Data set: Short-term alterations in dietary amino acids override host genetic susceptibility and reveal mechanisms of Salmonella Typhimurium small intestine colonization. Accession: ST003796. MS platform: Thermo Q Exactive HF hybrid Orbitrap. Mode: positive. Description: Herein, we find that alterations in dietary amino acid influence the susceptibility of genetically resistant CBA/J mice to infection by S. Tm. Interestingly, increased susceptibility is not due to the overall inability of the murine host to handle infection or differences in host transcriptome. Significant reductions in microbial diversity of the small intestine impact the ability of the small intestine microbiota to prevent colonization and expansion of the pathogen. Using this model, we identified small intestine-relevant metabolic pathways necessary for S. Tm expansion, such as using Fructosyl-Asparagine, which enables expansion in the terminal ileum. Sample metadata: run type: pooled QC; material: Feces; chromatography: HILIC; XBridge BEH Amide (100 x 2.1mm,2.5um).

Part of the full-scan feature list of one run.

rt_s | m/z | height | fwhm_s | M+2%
144 | 499.320 | 4.3e5 | 18 | -
145 | 621.265 | 7.7e5 | 6 | -
145 | 639.350 | 4.1e5 | 5 | -
145 | 1014.583 | 1.1e6 | 13 | -
145 | 1001.606 | 7.8e5 | 14 | -
145 | 457.338 | 6.3e5 | 14 | -
145 | 462.267 | 4.4e5 | 14 | -
145 | 573.357 | 4.8e5 | 16 | -
145 | 370.169 | 4.6e5 | 6 | -
145 | 478.262 | 4.9e5 | 20 | -
145 | 517.308 | 4.2e5 | 13 | -
145 | 205.064 | 4.0e5 | 15 | -
146 | 340.187 | 6.0e5 | 9 | -
146 | 484.289 | 5.8e5 | 22 | -
146 | 575.373 | 5.0e5 | 11 | -
146 | 534.319 | 3.9e5 | 13 | -
146 | 1013.580 | 1.7e6 | 14 | -
146 | 1030.606 | 6.3e5 | 11 | -
146 | 369.165 | 2.2e6 | 6 | -
147 | 533.306 | 2.2e6 | 17 | -
147 | 466.279 | 9.1e5 | 21 | -
147 | 151.075 | 6.9e5 | 6 | -
148 | 454.293 | 1.2e6 | 13 | -
148 | 339.155 | 6.2e5 | 6 | -
148 | 218.096 | 4.9e5 | 8 | -
148 | 531.331 | 4.2e5 | 12 | -
149 | 556.330 | 7.2e5 | 16 | -
149 | 116.071 | 4.3e5 | 15 | -
150 | 358.270 | 8.7e5 | 12 | -
150 | 160.108 | 5.6e5 | 10 | -
151 | 243.134 | 1.9e6 | 7 | -
151 | 760.585 | 4.0e5 | 21 | 21
152 | 184.108 | 5.0e5 | 9 | -
152 | 150.091 | 6.4e5 | 7 | -
153 | 92.037 | 7.9e5 | 32 | -
153 | 144.102 | 5.0e5 | 8 | -
153 | 504.318 | 1.4e6 | 14 | -
154 | 116.107 | 4.2e5 | 5 | -
155 | 176.074 | 2.3e6 | 3 | -
155 | 450.267 | 4.8e5 | 14 | -
155 | 546.320 | 4.2e5 | 6 | -
155 | 566.336 | 5.3e5 | 17 | -
155 | 925.520 | 5.0e5 | 7 | -
156 | 176.074 | 3.0e6 | 2 | -
157 | 176.128 | 4.9e5 | 8 | -
157 | 176.074 | 3.4e6 | 2 | -
158 | 559.341 | 6.9e5 | 18 | -
158 | 761.303 | 5.9e5 | 14 | -
158 | 100.112 | 5.3e5 | 6 | -
158 | 374.254 | 5.0e5 | 10 | -
159 | 124.039 | 5.2e5 | 5 | -
159 | 555.310 | 5.1e5 | 10 | -
159 | 486.288 | 4.4e5 | 20 | -
160 | 346.222 | 5.8e5 | 8 | -
162 | 261.145 | 1.1e6 | 6 | -
162 | 245.096 | 1.1e6 | 8 | -
162 | 483.343 | 8.5e5 | 8 | -
162 | 162.076 | 3.9e5 | 17 | -
163 | 296.160 | 4.3e5 | 7 | -
163 | 466.316 | 1.3e6 | 8 | 7
163 | 92.037 | 6.6e5 | 2 | -
163 | 246.170 | 1.5e6 | 10 | -
163 | 443.323 | 4.5e5 | 15 | -
164 | 136.062 | 2.6e6 | 2 | -
164 | 180.102 | 8.1e5 | 8 | -
164 | 378.239 | 5.7e5 | 10 | -
165 | 536.265 | 7.8e5 | 10 | -
166 | 553.294 | 8.2e5 | 10 | -
166 | 128.082 | 4.9e5 | 8 | -
166 | 786.600 | 5.3e5 | 22 | -
168 | 212.103 | 5.9e5 | 8 | -
168 | 344.207 | 9.2e5 | 8 | -
170 | 97.076 | 7.7e5 | 8 | -
170 | 253.107 | 6.1e5 | 9 | -
170 | 92.037 | 7.5e5 | 9 | -
170 | 406.207 | 6.6e5 | 9 | -
170 | 247.144 | 4.9e5 | 8 | -
172 | 263.103 | 7.2e5 | 6 | -
173 | 582.328 | 8.2e5 | 11 | -
173 | 541.302 | 4.2e5 | 9 | -
174 | 429.234 | 4.7e5 | 7 | -
174 | 528.376 | 9.4e5 | 10 | -
174 | 302.196 | 1.2e6 | 7 | -
174 | 92.037 | 8.4e5 | 5 | -
175 | 74.096 | 2.5e6 | 3 | -
175 | 344.254 | 1.9e6 | 18 | -
176 | 126.022 | 9.9e5 | 4 | -
176 | 441.307 | 5.7e5 | 12 | -
177 | 534.352 | 4.6e5 | 3 | -
177 | 468.250 | 7.1e5 | 19 | -
178 | 533.348 | 1.6e6 | 13 | -
178 | 226.180 | 4.2e5 | 21 | -
178 | 534.309 | 4.5e5 | 4 | -
178 | 74.096 | 1.8e6 | 4 | -
178 | 433.134 | 5.8e5 | 6 | -
179 | 561.357 | 4.8e5 | 27 | -
179 | 417.234 | 5.1e5 | 3 | -
180 | 503.119 | 4.6e5 | 6 | -
180 | 151.061 | 4.4e5 | 9 | -
180 | 534.304 | 6.1e5 | 10 | -
181 | 126.022 | 1.5e6 | 4 | -
181 | 783.460 | 7.3e5 | 3 | -
181 | 83.061 | 6.5e5 | 9 | -
181 | 91.055 | 5.4e5 | 11 | -
181 | 533.272 | 4.1e5 | 4 | -
181 | 533.281 | 4.1e5 | 8 | -
181 | 291.097 | 4.6e5 | 6 | -
181 | 118.086 | 4.4e5 | 34 | -
183 | 126.022 | 1.6e6 | 1 | -
183 | 560.347 | 3.9e5 | 9 | -
183 | 533.349 | 2.3e6 | 7 | -
183 | 133.331 | 1.2e6 | 19 | -
183 | 1035.594 | 7.7e5 | 11 | -
183 | 429.307 | 4.2e5 | 23 | -
183 | 437.163 | 4.7e5 | 8 | -
184 | 283.108 | 5.3e5 | 10 | -
184 | 74.096 | 1.5e6 | 4 | -
184 | 337.252 | 4.0e5 | 19 | -
185 | 438.239 | 3.3e6 | 21 | -
185 | 1049.620 | 2.4e6 | 16 | -
185 | 482.284 | 2.3e6 | 35 | -
185 | 133.329 | 2.3e6 | 20 | -
185 | 436.160 | 1.6e6 | 12 | -
185 | 126.022 | 1.5e6 | 4 | -
185 | 114.619 | 1.2e6 | 17 | -
185 | 536.459 | 6.5e5 | 19 | -
185 | 114.730 | 6.0e5 | 17 | -
185 | 133.580 | 5.9e5 | 20 | -
185 | 1033.092 | 5.3e5 | 8 | -
185 | 366.155 | 4.2e5 | 7 | -
185 | 1047.605 | 4.0e5 | 2 | -
185 | 119.085 | 4.0e5 | 17 | -
185 | 500.284 | 1.7e6 | 18 | -
185 | 463.271 | 1.6e6 | 19 | -
185 | 1040.605 | 1.3e6 | 16 | -
185 | 782.959 | 1.2e6 | 14 | -
185 | 498.306 | 5.7e5 | 13 | -
185 | 774.947 | 4.0e5 | 13 | -
185 | 358.143 | 2.0e6 | 13 | -
185 | 560.335 | 5.6e5 | 11 | -
186 | 318.181 | 1.7e6 | 9 | -
186 | 1032.091 | 1.0e6 | 14 | -
186 | 74.096 | 1.3e6 | 3 | -
186 | 873.434 | 4.0e5 | 8 | -
186 | 1040.103 | 1.2e6 | 14 | -
186 | 516.317 | 7.2e5 | 20 | -
186 | 159.117 | 5.0e5 | 17 | -
187 | 423.198 | 6.2e5 | 9 | -
187 | 483.277 | 7.1e5 | 33 | -
188 | 533.306 | 2.5e6 | 17 | -
188 | 533.295 | 8.8e5 | 18 | -
188 | 516.281 | 6.7e5 | 5 | -
188 | 501.288 | 4.8e5 | 19 | -
188 | 158.154 | 4.6e5 | 9 | -
188 | 559.341 | 1.2e6 | 17 | -
188 | 1034.593 | 2.3e6 | 16 | -
188 | 773.944 | 6.8e5 | 6 | -
188 | 530.220 | 6.5e5 | 19 | -
189 | 1041.606 | 7.5e5 | 14 | -
189 | 790.971 | 5.1e5 | 3 | -
189 | 516.277 | 4.6e5 | 4 | -
189 | 1049.118 | 4.2e5 | 6 | -
189 | 229.118 | 1.7e6 | 5 | -
189 | 126.022 | 1.6e6 | 7 | -
189 | 497.304 | 1.5e6 | 17 | -
189 | 74.096 | 1.4e6 | 2 | -
189 | 496.273 | 9.1e5 | 19 | -
189 | 760.478 | 7.1e5 | 10 | -
189 | 129.073 | 4.3e5 | 21 | -
190 | 1029.575 | 2.5e6 | 18 | -
190 | 482.274 | 2.3e6 | 34 | -
190 | 500.295 | 1.7e6 | 18 | -
190 | 1041.105 | 1.1e6 | 15 | -
190 | 652.338 | 9.1e5 | 7 | -
190 | 537.328 | 7.8e5 | 17 | -
190 | 534.352 | 6.2e5 | 5 | -
190 | 519.308 | 4.4e5 | 11 | -
190 | 105.070 | 4.2e5 | 17 | -
190 | 184.064 | 3.3e6 | 2 | -
190 | 232.154 | 2.6e6 | 7 | -
190 | 515.287 | 2.0e6 | 18 | -
190 | 782.458 | 1.5e6 | 4 | -
190 | 362.211 | 4.0e5 | 12 | -
190 | 138.049 | 7.6e5 | 8 | -
190 | 1046.602 | 5.6e5 | 11 | -
191 | 253.128 | 4.0e5 | 6 | -
191 | 118.123 | 5.5e5 | 9 | -
192 | 533.349 | 1.9e6 | 2 | -
192 | 534.309 | 5.3e5 | 4 | -
192 | 74.096 | 1.6e6 | 3 | -
192 | 154.098 | 1.0e6 | 9 | -
193 | 104.107 | 4.4e5 | 7 | -
193 | 114.066 | 1.7e6 | 1 | -
193 | 139.050 | 9.9e5 | 6 | -
194 | 516.281 | 4.9e5 | 1 | -
194 | 1027.559 | 4.0e5 | 8 | -
195 | 530.315 | 5.7e5 | 15 | -
195 | 321.111 | 2.4e6 | 4 | -
195 | 547.341 | 2.0e6 | 15 | -
195 | 300.155 | 7.4e5 | 7 | -
